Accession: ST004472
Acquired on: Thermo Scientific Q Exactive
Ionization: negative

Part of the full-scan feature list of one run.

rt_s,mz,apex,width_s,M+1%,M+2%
914,632.531,3.1e5,20,-,-
914,636.043,2.9e5,17,-,-
914,157.011,2.5e5,6,-,-
914,305.857,2.2e5,17,-,-
914,714.428,2.1e5,10,-,-
914,783.026,1.9e5,7,-,-
914,673.990,1.7e5,7,-,-
914,381.009,1.0e5,5,-,-
914,921.549,1.0e5,8,-,-
914,505.767,7.0e4,7,-,-
915,823.007,3.6e5,22,-,-
915,908.017,2.3e5,3,-,-
915,769.524,2.2e5,6,-,-
915,717.017,2.1e5,8,-,-
915,710.982,1.8e5,4,-,-
915,687.020,4.4e5,14,-,-
915,633.538,2.7e5,18,-,-
915,82.003,2.6e5,2,-,-
915,874.987,7.8e4,10,-,-
916,714.433,2.0e5,6,-,-
916,387.787,1.5e5,13,-,-
916,577.548,1.0e5,21,-,-
916,224.131,8.8e4,11,-,-
916,563.514,7.4e4,4,-,-
916,605.016,2.2e5,12,-,-
916,158.939,2.1e5,13,-,-
916,227.087,1.6e5,111,-,-
916,305.077,1.4e5,3,-,-
916,292.003,1.1e5,14,-,-
916,74.024,8.4e4,4,-,-
917,225.027,3.5e5,19,-,-
917,731.012,4.1e5,4,-,-
917,781.003,3.9e5,7,-,-
917,785.515,2.3e5,4,-,-
917,892.528,2.1e5,3,-,-
917,388.275,2.0e5,17,-,-
917,374.014,2.0e5,4,-,-
917,792.982,1.9e5,2,-,-
917,715.652,1.8e5,11,-,-
917,306.198,1.7e5,7,-,-
917,140.008,1.6e5,7,-,-
917,867.518,1.1e5,8,-,-
917,675.039,9.9e4,6,-,-
917,85.595,9.1e4,28,-,-
918,616.998,4.0e5,6,-,-
918,649.009,3.9e5,6,-,-
918,837.997,3.1e5,4,-,-
918,429.023,2.8e5,8,-,-
918,718.047,2.6e5,3,-,-
918,209.999,2.4e5,3,-,-
918,471.008,2.2e5,7,-,-
918,304.968,1.7e5,7,-,-
918,617.500,9.4e4,7,-,-
918,942.996,8.4e4,6,-,-
918,646.018,4.0e5,7,-,-
918,710.480,3.8e5,6,-,-
918,699.001,3.6e5,3,-,-
918,956.487,2.3e5,6,-,-
918,141.051,1.8e5,3,-,-
918,125.993,9.1e4,7,-,-
918,636.018,7.9e4,3,-,-
918,97.026,6.4e4,5,-,-
919,238.994,2.4e5,12,-,-
919,822.981,2.4e5,7,-,-
919,845.967,2.1e5,4,-,-
919,967.965,1.9e5,2,-,-
919,203.032,1.4e5,6,-,-
919,961.001,1.4e5,3,-,-
920,669.478,3.4e5,4,-,-
920,885.964,2.6e5,4,-,-
920,512.986,2.4e5,6,-,-
920,494.995,2.4e5,2,-,-
920,628.478,2.1e5,4,-,-
920,526.987,1.9e5,3,-,-
920,212.090,1.8e5,4,-,-
920,412.992,1.7e5,4,-,-
920,676.993,1.7e5,6,-,-
920,664.983,1.6e5,3,-,-
920,404.003,1.4e5,3,-,-
920,292.011,1.4e5,7,-,-
920,703.513,7.9e4,6,-,-
920,340.990,5.6e4,6,-,-
920,391.004,4.9e4,6,-,-
920,803.963,2.7e5,4,-,-
920,915.486,2.1e5,4,-,-
920,140.009,1.7e5,4,-,-
920,606.970,1.5e5,6,-,-
920,186.038,1.3e5,8,-,-
920,141.196,8.9e4,3,-,-
921,762.961,4.4e5,7,15,-
921,553.988,3.5e5,4,30,-
921,904.984,1.9e5,9,-,-
921,647.972,1.4e5,8,-,-
921,504.996,1.3e5,8,-,-
921,672.970,7.0e4,4,-,-
921,592.977,6.0e4,3,-,-
921,142.075,4.2e5,13,-,-
921,688.973,1.8e5,4,-,-
921,183.013,1.7e5,11,-,-
921,590.967,1.3e5,6,-,-
921,639.955,1.1e5,4,-,-
921,524.967,6.6e4,6,-,-
921,322.000,5.2e4,4,-,-
921,104.035,4.3e4,3,-,-
922,545.972,3.3e5,6,42,-
922,200.054,1.9e5,5,-,-
922,381.009,1.5e5,3,-,-
922,141.235,1.5e5,8,-,-
922,181.086,1.4e5,8,-,-
922,802.953,1.4e5,4,-,-
922,278.986,1.3e5,3,-,-
922,554.006,1.3e5,5,-,-
922,263.148,1.1e5,11,-,-
922,141.063,9.6e4,7,-,-
922,786.922,5.1e4,5,-,-
922,524.995,4.5e4,3,-,-
922,307.998,4.1e5,8,-,-
922,598.954,3.1e5,10,-,-
922,201.020,2.5e5,6,-,-
922,360.989,1.7e5,7,-,-
922,565.969,1.4e5,5,-,-
922,494.969,1.4e5,6,-,-
922,721.959,1.2e5,6,-,-
922,180.931,1.2e5,11,-,-
922,442.992,1.2e5,8,-,-
922,318.068,1.1e5,9,-,-
922,113.993,1.0e5,8,-,-
922,884.956,1.0e5,6,-,-
923,141.041,2.7e5,5,-,-
923,472.003,2.1e5,4,-,-
923,504.971,1.9e5,6,-,-
923,224.999,1.7e5,10,-,-
923,375.179,1.5e5,6,-,-
923,98.975,1.2e5,8,-,-
923,262.876,1.2e5,6,-,-
923,720.950,1.0e5,6,-,-
923,451.983,7.8e4,6,-,-
923,223.058,6.2e4,3,-,-
924,236.065,3.2e5,8,-,-
924,247.984,1.9e5,14,-,-
924,140.798,1.5e5,7,-,-
924,137.027,1.4e5,6,-,-
924,142.012,1.3e5,5,-,-
924,215.015,1.1e5,5,-,-
924,149.055,1.1e5,46,-,-
924,267.090,1.0e5,3,-,-
924,93.046,8.0e4,4,-,-
924,97.027,6.6e4,2,-,-
924,114.936,3.3e5,5,-,-
924,516.951,2.5e5,8,-,-
924,197.048,2.5e5,6,-,-
924,105.038,2.1e5,20,-,-
924,118.051,1.8e5,44,-,-
924,352.213,1.7e5,6,-,-
924,185.076,1.6e5,5,-,-
924,101.006,1.4e5,3,-,-
924,576.972,1.4e5,5,-,-
924,104.035,1.4e5,5,-,-
924,265.075,1.3e5,6,-,-
924,117.001,1.2e5,4,-,-
924,158.989,1.0e5,45,-,-
924,74.024,9.6e4,3,-,-
924,140.009,7.3e4,4,-,-
924,557.953,6.2e4,6,-,-
925,180.037,3.5e5,7,14,-
925,166.983,3.3e5,7,-,-
925,258.987,1.7e5,20,-,-
925,227.005,1.2e5,5,-,-
925,74.024,1.1e5,11,-,-
925,235.181,1.0e5,7,-,-
925,638.947,9.3e4,8,-,-
925,141.042,8.4e4,5,-,-
925,258.047,7.9e4,13,-,-
925,141.196,7.8e4,2,-,-
925,556.944,6.1e4,4,-,-
925,245.097,5.5e4,3,-,-
925,140.998,4.1e5,5,-,-
925,135.045,1.0e5,6,-,-
925,141.124,9.2e4,6,-,-
925,101.010,8.9e4,6,-,-
925,123.048,8.4e4,17,-,-
925,168.066,7.9e4,5,-,-
925,505.472,6.2e4,5,-,-
925,143.075,6.0e4,11,-,-
925,140.837,5.9e4,9,-,-
926,196.994,3.6e5,6,-,-
926,100.010,2.0e5,23,-,-
926,140.910,8.0e4,3,-,-
926,196.073,7.4e4,3,-,-
926,344.958,6.0e4,8,-,-
926,200.023,5.6e4,13,-,-
926,125.993,5.0e4,6,-,-
926,136.052,4.9e4,5,-,-
926,138.987,4.3e4,5,-,-
926,222.915,3.1e5,6,-,-
926,116.934,3.0e5,3,-,-
926,463.969,5.4e4,6,-,-
926,141.057,5.2e4,2,-,-
926,77.015,4.8e4,9,-,-
926,412.966,4.5e4,5,-,-
927,83.025,4.3e5,4,-,-
927,224.165,4.0e5,10,-,-
927,434.948,2.0e5,13,-,-
927,147.946,1.9e5,13,-,-
927,299.006,1.7e5,42,-,-
927,157.994,6.1e4,39,-,-
927,176.044,5.6e4,5,-,-
927,144.045,5.2e4,9,-,-
927,704.919,4.9e4,6,-,-
927,197.994,4.1e4,5,-,-
928,156.998,1.1e5,4,-,-
928,106.041,1.0e5,2,-,-
928,232.979,7.9e4,10,-,-
928,622.915,6.0e4,7,-,-
928,248.985,6.0e4,6,-,-
928,577.949,5.3e4,4,-,-
928,425.004,5.2e4,3,-,-
928,143.071,5.0e4,3,-,-
928,129.976,4.6e4,3,-,-
928,345.221,4.6e4,5,-,-
928,101.061,2.1e5,9,-,-
928,149.944,1.0e5,6,-,-
928,283.028,9.8e4,50,-,-
928,130.060,6.4e4,5,-,-
928,313.171,6.2e4,17,-,-
928,141.055,4.7e4,6,-,-
929,235.953,2.3e5,7,-,-
929,154.947,2.0e5,10,-,-
929,278.000,1.9e5,3,-,-
929,313.931,1.3e5,2,-,-
929,104.035,1.3e5,4,-,-
929,294.000,7.1e4,6,-,-
929,355.978,6.2e4,3,-,-
929,225.169,6.1e4,8,-,-
929,162.940,5.8e4,4,-,-
929,242.995,5.4e4,6,-,-
929,141.123,5.2e4,2,-,-
929,103.957,4.7e4,4,-,-
929,287.977,4.6e4,10,-,-
929,392.938,4.4e4,5,-,-
929,249.955,4.2e4,2,-,-
929,140.978,4.2e4,5,-,-
929,209.076,4.0e4,3,-,-
929,123.902,3.6e5,3,-,-
929,101.981,3.4e5,3,-,-
929,260.998,2.2e5,30,-,-
929,352.945,2.1e5,16,-,-
929,232.924,4.7e4,3,-,-
929,134.973,4.6e4,32,-,-
929,248.072,4.0e4,5,-,-
929,234.150,3.9e4,4,-,-
930,148.970,1.2e5,6,-,-
930,147.962,1.0e5,4,-,-
930,99.926,8.1e4,3,-,-
930,263.149,5.7e4,7,-,-
930,99.038,1.2e5,12,-,-
930,132.923,8.7e4,11,-,-
930,141.235,6.1e4,6,-,-
930,141.123,5.2e4,7,-,-
931,140.998,1.5e5,9,-,-
931,135.971,9.1e4,9,-,-
931,126.950,5.8e4,12,-,-
932,76.970,1.3e5,9,-,-
932,140.982,4.7e4,2,-,-
932,141.057,3.9e4,12,-,-
932,96.976,1.6e5,59,-,-
932,118.927,6.6e4,6,-,-
932,130.060,4.9e4,5,-,-
932,237.953,4.9e4,3,-,-
932,540.912,4.4e4,12,-,-
932,166.994,4.3e4,4,-,-
932,103.022,4.2e4,8,-,-
933,270.942,2.0e5,43,-,-
933,99.926,1.7e5,3,-,-
933,160.935,1.2e5,6,-,-
933,114.934,1.1e5,18,-,-
933,162.960,1.0e5,42,-,-
933,98.975,9.4e4,3,-,-
933,156.944,4.7e4,5,-,-
933,182.988,4.7e4,8,-,-
933,174.934,4.4e4,7,-,-
933,171.958,4.0e4,45,-,-
933,117.929,2.6e5,6,5,-
933,115.921,1.2e5,16,-,-
933,159.939,9.6e4,8,-,-
933,392.938,7.3e4,10,-,-
933,137.024,5.3e4,9,-,-
933,254.961,4.9e4,3,-,-
933,474.941,4.1e4,17,-,-
934,76.970,1.5e5,5,-,-
934,125.900,3.8e5,13,-,-
934,85.999,2.5e5,10,-,-
934,310.935,1.1e5,44,-,-
934,283.264,1.0e5,44,-,-
934,98.975,8.3e4,10,-,-
934,262.955,7.0e4,13,-,-
934,183.069,5.5e4,33,-,-
935,99.926,1.1e5,14,-,-
936,188.939,7.4e4,41,-,-
936,227.202,5.5e4,39,-,-
936,219.175,5.3e4,21,-,-
937,82.003,4.0e4,3,-,-
938,105.038,2.0e5,3,-,-
938,255.233,1.9e5,59,-,-
938,186.103,1.2e5,43,-,-
938,144.975,8.9e4,35,-,-
938,99.038,6.5e4,12,-,-
938,256.995,6.0e4,59,-,-
938,113.024,3.9e4,21,-,-
939,143.991,3.4e5,2,-,-
939,180.066,4.1e4,70,-,-
941,125.899,2.8e5,13,-,-
941,122.025,4.2e4,36,-,-
941,143.991,3.3e5,67,-,-
941,100.985,1.4e5,39,-,-
942,105.038,1.8e5,4,-,-
943,130.060,4.2e4,8,-,-
943,145.050,4.2e4,8,-,-
944,98.975,6.9e4,11,-,-
945,125.900,3.4e5,59,-,-
945,147.023,5.0e4,4,-,-
945,458.910,4.1e4,26,-,-
946,76.970,1.4e5,9,-,-
946,141.036,1.2e5,8,-,-
946,127.897,1.3e5,69,-,-
946,141.966,4.8e4,4,-,-
947,77.015,5.0e4,15,-,-
947,146.909,5.0e4,13,-,-
947,400.868,4.7e4,14,-,-
947,116.972,1.2e5,10,-,-
947,188.905,6.4e4,45,-,-
948,365.051,9.2e4,78,-,-
948,155.065,6.3e4,11,-,-
948,141.041,5.5e4,7,-,-
949,147.022,5.6e4,6,-,-
949,145.050,4.0e4,7,-,-
950,367.047,4.1e4,67,-,-
952,211.882,7.1e4,35,-,-
953,77.015,5.7e4,9,-,-
955,141.029,8.2e4,5,-,-
955,141.036,6.1e4,24,-,-
955,98.975,3.9e4,10,-,-
956,140.998,6.4e4,8,-,-
956,376.907,5.6e4,33,-,-
956,294.903,5.2e4,42,-,-
957,141.005,7.9e4,4,-,-
958,147.023,6.1e4,7,-,-
959,145.970,8.6e4,54,-,-
959,77.015,5.6e4,4,-,-
959,334.896,4.5e4,39,-,-
960,146.908,7.6e4,17,-,-
962,228.932,7.5e4,52,-,-
962,146.909,6.0e4,6,-,-
964,104.035,8.8e4,7,-,-
964,162.893,4.5e4,61,-,-
965,217.836,8.6e4,57,-,-
965,155.065,6.0e4,9,-,-
966,104.035,8.0e4,4,-,-
968,141.029,4.4e4,6,-,-
969,147.022,6.2e4,15,-,-
970,140.963,3.7e5,4,-,-
970,270.003,2.6e5,111,-,-
971,146.909,4.6e4,4,-,-
972,215.837,2.0e5,53,-,-
972,96.960,7.2e4,95,-,-
972,271.998,1.0e5,110,10,-
972,272.883,8.1e4,17,-,-
973,195.906,1.1e5,21,-,-
973,98.972,1.4e5,26,-,-
973,192.911,3.9e4,17,-,-
975,136.892,1.5e5,37,-,-
975,118.927,4.7e4,18,-,-
975,141.070,3.2e5,10,-,-
975,135.895,5.4e4,18,-,-
980,77.015,5.9e4,101,-,-
982,155.065,7.7e4,14,-,-
982,241.012,4.8e4,78,-,-
982,239.040,1.8e5,26,7,-
983,104.035,7.8e4,46,-,-
986,155.065,7.2e4,3,-,-
987,140.964,1.9e5,3,-,-
987,140.964,2.3e5,6,-,-
991,140.963,2.0e5,5,-,-
993,140.964,1.8e5,3,-,-
995,155.065,6.5e4,8,-,-
997,141.070,2.1e5,22,-,-
999,147.023,4.5e4,6,-,-
1001,156.998,9.5e4,72,-,-
1002,76.970,1.4e5,54,-,-
1002,146.908,5.8e4,22,-,-
1004,155.065,6.6e4,12,-,-
1006,147.022,5.8e4,12,-,-
1007,156.998,1.0e5,6,-,-
1008,76.970,1.4e5,5,-,-
1011,141.071,1.2e5,9,-,-
1012,154.940,4.3e4,10,-,-
1013,155.065,6.3e4,11,-,-
1015,211.883,5.1e4,40,-,-
1015,282.958,4.5e4,47,-,-
1015,147.023,5.6e4,9,-,-
